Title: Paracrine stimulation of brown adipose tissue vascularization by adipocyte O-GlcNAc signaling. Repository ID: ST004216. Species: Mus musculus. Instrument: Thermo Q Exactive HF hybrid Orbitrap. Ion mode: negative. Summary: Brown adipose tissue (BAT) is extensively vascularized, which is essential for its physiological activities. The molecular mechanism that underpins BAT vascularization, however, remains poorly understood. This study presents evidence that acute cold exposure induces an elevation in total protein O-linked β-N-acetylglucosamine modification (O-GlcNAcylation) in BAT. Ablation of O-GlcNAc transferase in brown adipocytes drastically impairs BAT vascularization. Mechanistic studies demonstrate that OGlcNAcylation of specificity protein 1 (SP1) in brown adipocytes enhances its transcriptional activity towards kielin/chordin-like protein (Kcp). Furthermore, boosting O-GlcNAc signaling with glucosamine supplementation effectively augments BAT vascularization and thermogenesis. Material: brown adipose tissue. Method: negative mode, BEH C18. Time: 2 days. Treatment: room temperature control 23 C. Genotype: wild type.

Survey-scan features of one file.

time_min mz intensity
12.86 430.884 1.4e4
12.86 312.875 1.3e4
12.86 138.971 1.3e4
12.87 133.014 6.2e4
12.87 132.030 3.6e4
12.87 147.030 3.5e4
12.87 112.937 2.8e4
12.87 308.098 2.3e4
12.87 205.035 2.3e4
12.87 111.009 2.3e4
12.87 196.976 1.7e4
12.87 173.009 1.2e4
12.88 191.020 1.8e5
12.88 88.988 5.2e4
12.88 122.970 2.0e4
12.88 118.942 1.6e4
12.89 96.970 7.4e4
12.89 103.004 2.2e4
12.90 133.051 1.3e4
12.90 246.945 1.2e4
12.91 254.926 4.0e4
12.91 218.950 3.1e4
12.91 286.937 2.8e4
12.91 390.901 1.9e4
12.91 422.912 1.8e4
12.91 490.899 1.5e4
12.91 258.942 1.1e4
12.92 166.023 1.9e5
12.92 102.957 6.6e4
12.92 354.925 2.9e4
12.92 322.914 2.8e4
12.92 78.959 2.4e4
12.92 98.972 1.5e4
12.92 162.894 1.3e4
12.93 129.976 2.4e5
12.93 164.957 2.4e4
12.93 137.024 2.2e4
12.94 458.888 1.2e4
12.95 119.947 6.5e4
12.96 121.944 2.2e4
12.96 99.926 2.1e4
12.98 101.024 5.9e4
12.98 249.997 2.7e4
12.99 226.966 1.2e4
13.01 99.926 2.9e4
13.01 181.947 1.5e4
13.01 310.931 1.3e4
13.05 248.909 1.2e4
13.07 96.970 7.1e4
13.07 116.929 5.0e4
13.08 161.046 8.2e4
13.08 134.895 2.7e4
13.09 179.056 1.3e4
13.13 101.024 7.8e4
13.13 130.087 7.5e4
13.13 99.926 3.1e4
13.16 171.911 1.6e4
13.18 96.970 7.3e4
13.19 101.024 8.1e4
13.21 179.056 1.4e4
13.22 75.009 1.6e5
13.22 161.046 8.4e4
13.23 158.979 7.8e4
13.23 129.976 4.1e4
13.25 101.024 8.2e4
13.29 145.051 1.4e4
13.32 130.087 8.1e4
13.33 101.024 8.5e4
13.34 75.009 2.4e5
13.37 158.979 9.3e4
13.37 130.992 7.9e4
13.37 101.024 7.8e4
13.38 122.025 8.2e4
13.39 99.926 3.2e4
13.40 145.051 1.5e4
13.41 158.979 9.3e4
13.42 179.056 1.4e4
13.42 160.976 1.4e4
13.43 101.024 8.5e4
13.43 137.024 1.8e4
13.43 200.965 1.2e4
13.45 88.988 1.3e5
13.45 158.979 9.8e4
13.46 105.019 4.6e4
13.47 112.986 7.5e4
13.49 159.979 1.3e4
13.50 161.046 8.1e4
13.51 121.030 2.1e5
13.53 101.024 8.5e4
13.53 96.970 4.2e4
13.55 158.979 9.6e4
13.55 130.992 7.4e4
13.56 158.979 9.1e4
13.57 121.030 2.0e5
13.58 130.984 2.0e4
13.60 105.019 5.2e4
13.63 158.979 1.0e5
13.65 126.905 2.0e5
13.65 112.986 8.5e4
13.66 101.024 8.7e4
13.66 143.916 4.7e4
13.67 96.970 4.4e4
13.67 99.926 3.4e4
13.70 161.046 8.0e4
13.71 121.030 1.4e5
13.72 145.051 1.3e4
13.73 88.988 1.2e5
13.76 158.979 8.9e4
13.76 101.024 8.6e4
13.76 161.046 8.2e4
13.78 130.992 7.8e4
13.78 145.051 1.7e4
13.79 146.961 6.4e4
13.79 96.970 3.9e4
13.80 158.979 8.8e4
13.81 179.056 1.3e4
13.83 88.988 1.1e5
13.83 101.024 9.0e4
13.86 88.988 1.0e5
13.86 101.024 8.3e4
13.87 145.051 1.4e4
13.89 146.961 6.3e4
13.89 179.056 1.5e4
13.90 122.025 9.7e4
13.91 161.046 8.4e4
13.91 129.976 3.6e4
13.91 99.926 3.3e4
13.92 130.992 8.1e4
13.92 130.087 7.7e4
13.92 112.986 7.8e4
13.94 101.024 8.8e4
13.94 116.072 5.1e4
13.95 75.009 2.6e5
13.95 88.988 8.5e4
13.96 158.979 6.6e4
13.97 124.040 5.8e4
13.98 88.988 8.0e4
13.98 161.046 8.0e4
13.99 145.051 1.5e4
14.00 130.087 7.5e4
14.00 179.056 1.3e4
14.02 161.046 8.0e4
14.03 119.947 3.5e4
14.03 130.087 7.7e4
14.03 96.970 3.8e4
14.05 146.961 7.7e4
14.05 129.976 3.6e4
14.05 145.051 1.5e4
14.09 161.046 8.4e4
14.10 179.056 1.4e4
14.10 101.024 8.6e4
14.10 145.051 1.4e4
14.11 146.966 2.6e5
14.11 122.025 9.8e4
14.11 112.986 7.9e4
14.12 99.926 2.9e4
14.16 146.961 7.1e4
14.16 145.051 1.4e4
14.17 88.988 9.4e4
14.17 130.992 7.9e4
14.19 105.019 5.1e4
14.21 126.905 1.1e5
14.21 145.051 1.5e4
14.24 75.009 2.6e5
14.26 130.992 7.6e4
14.27 96.970 3.7e4
14.28 146.961 7.7e4
14.32 88.988 9.2e4
14.35 75.009 2.8e5
14.35 146.961 7.7e4
14.37 124.040 5.8e4
14.37 145.051 1.4e4
14.38 88.988 1.1e5
14.38 101.024 8.8e4
14.42 145.051 1.4e4
14.42 112.986 7.5e4
14.44 161.046 8.2e4
14.45 75.009 2.7e5
14.45 101.024 8.3e4
14.45 130.087 7.6e4
14.45 129.976 3.6e4
14.50 146.961 7.4e4
14.51 101.024 8.7e4
14.51 145.051 1.5e4
14.54 99.926 2.9e4
14.55 146.961 7.7e4
14.56 146.966 2.6e5
14.56 88.988 1.0e5
14.57 122.025 1.0e5
14.57 101.024 8.3e4
14.58 129.976 3.2e4
14.58 124.040 6.0e4
14.58 179.056 1.3e4
14.60 145.051 1.4e4
14.61 130.992 7.5e4
14.62 112.986 7.5e4
14.62 130.087 7.1e4
14.64 122.025 9.9e4
14.64 101.024 8.8e4
14.65 146.961 7.8e4
14.66 75.009 2.7e5
14.67 99.926 2.7e4
14.68 145.051 1.5e4
14.70 88.988 1.3e5
14.72 101.024 8.8e4
14.74 112.986 7.8e4
14.75 161.046 7.5e4
14.78 146.961 7.5e4
14.78 112.986 6.8e4
14.79 145.051 1.5e4
14.80 161.046 7.8e4
14.80 124.040 5.6e4
14.83 146.966 2.6e5
14.83 101.024 8.4e4
14.85 179.056 1.4e4
14.88 101.024 8.5e4
14.89 122.025 9.8e4
14.90 88.988 1.2e5
14.90 161.046 7.8e4
14.90 105.019 5.0e4
14.92 130.992 8.4e4
14.95 112.986 7.4e4
14.95 130.087 6.9e4
14.95 179.056 1.2e4
